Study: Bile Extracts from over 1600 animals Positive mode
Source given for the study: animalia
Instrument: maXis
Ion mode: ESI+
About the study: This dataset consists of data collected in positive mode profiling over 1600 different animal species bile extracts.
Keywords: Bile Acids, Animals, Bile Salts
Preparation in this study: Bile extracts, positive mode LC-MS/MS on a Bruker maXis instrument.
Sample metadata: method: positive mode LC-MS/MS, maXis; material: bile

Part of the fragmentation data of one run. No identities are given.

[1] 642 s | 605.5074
m/z: 603.5359 | I: 8
m/z: 603.4823 | I: 11
m/z: 602.5004 | I: 14
m/z: 239.1245 | I: 100
m/z: 238.1292 | I: 17
m/z: 217.1930 | I: 9
m/z: 175.1401 | I: 8
m/z: 163.1485 | I: 8
m/z: 136.1146 | I: 9
m/z: 122.1037 | I: 9

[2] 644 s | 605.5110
m/z: 603.5387 | I: 100
m/z: 603.4960 | I: 41
m/z: 603.4648 | I: 49
m/z: 370.3328 | I: 24
m/z: 327.2766 | I: 30
m/z: 297.2374 | I: 28
m/z: 264.2714 | I: 34
m/z: 239.1206 | I: 94
m/z: 238.1309 | I: 39
m/z: 237.1114 | I: 35

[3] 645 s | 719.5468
m/z: 719.5411 | I: 100
m/z: 717.5457 | I: 39
m/z: 573.4751 | I: 15
m/z: 464.3002 | I: 14
m/z: 463.3029 | I: 32
m/z: 441.3170 | I: 12
m/z: 351.2026 | I: 24
m/z: 350.1972 | I: 13
m/z: 349.1956 | I: 35
m/z: 169.0424 | I: 29

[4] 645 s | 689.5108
m/z: 689.5121 | I: 36
m/z: 687.5056 | I: 6
m/z: 621.5396 | I: 3
m/z: 620.5472 | I: 7
m/z: 619.5247 | I: 14
m/z: 323.1729 | I: 3
m/z: 322.1696 | I: 20
m/z: 321.1649 | I: 100
m/z: 319.1507 | I: 6
m/z: 184.0739 | I: 4

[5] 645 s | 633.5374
m/z: 633.5424 | I: 100
m/z: 631.5312 | I: 30
m/z: 631.4789 | I: 14
m/z: 631.3446 | I: 5
m/z: 347.2539 | I: 5
m/z: 269.1287 | I: 7
m/z: 267.1219 | I: 6
m/z: 266.1240 | I: 5
m/z: 263.1221 | I: 6
m/z: 261.1080 | I: 7

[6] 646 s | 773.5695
m/z: 773.5695 | I: 100
m/z: 771.5649 | I: 49
m/z: 704.5295 | I: 12
m/z: 703.5232 | I: 12
m/z: 407.2393 | I: 19
m/z: 406.2303 | I: 13
m/z: 405.2240 | I: 79
m/z: 403.2202 | I: 18
m/z: 335.1823 | I: 18
m/z: 184.0683 | I: 11

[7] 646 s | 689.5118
m/z: 689.5109 | I: 31
m/z: 687.5045 | I: 3
m/z: 686.4462 | I: 2
m/z: 620.5310 | I: 6
m/z: 619.5343 | I: 10
m/z: 323.1746 | I: 3
m/z: 322.1703 | I: 16
m/z: 321.1657 | I: 100
m/z: 319.1493 | I: 7
m/z: 184.0718 | I: 4

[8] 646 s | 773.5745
m/z: 773.5684 | I: 100
m/z: 771.5608 | I: 43
m/z: 407.2483 | I: 17
m/z: 406.2272 | I: 20
m/z: 405.2231 | I: 74
m/z: 403.2211 | I: 12
m/z: 403.1945 | I: 10
m/z: 401.2198 | I: 9
m/z: 391.2493 | I: 10
m/z: 335.1867 | I: 14

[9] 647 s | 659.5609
m/z: 659.5621 | I: 100
m/z: 657.5400 | I: 16
m/z: 593.2811 | I: 13
m/z: 591.4864 | I: 20
m/z: 589.5244 | I: 12
m/z: 295.1498 | I: 21
m/z: 293.1338 | I: 27
m/z: 291.1248 | I: 10
m/z: 290.1447 | I: 11
m/z: 289.1429 | I: 25

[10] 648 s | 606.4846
m/z: 606.4857 | I: 32
m/z: 604.5400 | I: 6
m/z: 603.5307 | I: 3
m/z: 240.1488 | I: 3
m/z: 240.1171 | I: 4
m/z: 239.1431 | I: 16
m/z: 238.1405 | I: 100

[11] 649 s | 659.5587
m/z: 659.5518 | I: 100
m/z: 657.5556 | I: 9
m/z: 657.4914 | I: 9
m/z: 591.4979 | I: 12
m/z: 589.5180 | I: 13
m/z: 369.3511 | I: 8
m/z: 295.1607 | I: 9
m/z: 293.1397 | I: 9
m/z: 291.1135 | I: 7
m/z: 289.1416 | I: 17

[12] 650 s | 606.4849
m/z: 606.4856 | I: 22
m/z: 604.5297 | I: 3
m/z: 603.5322 | I: 2
m/z: 239.1406 | I: 17
m/z: 238.1387 | I: 100
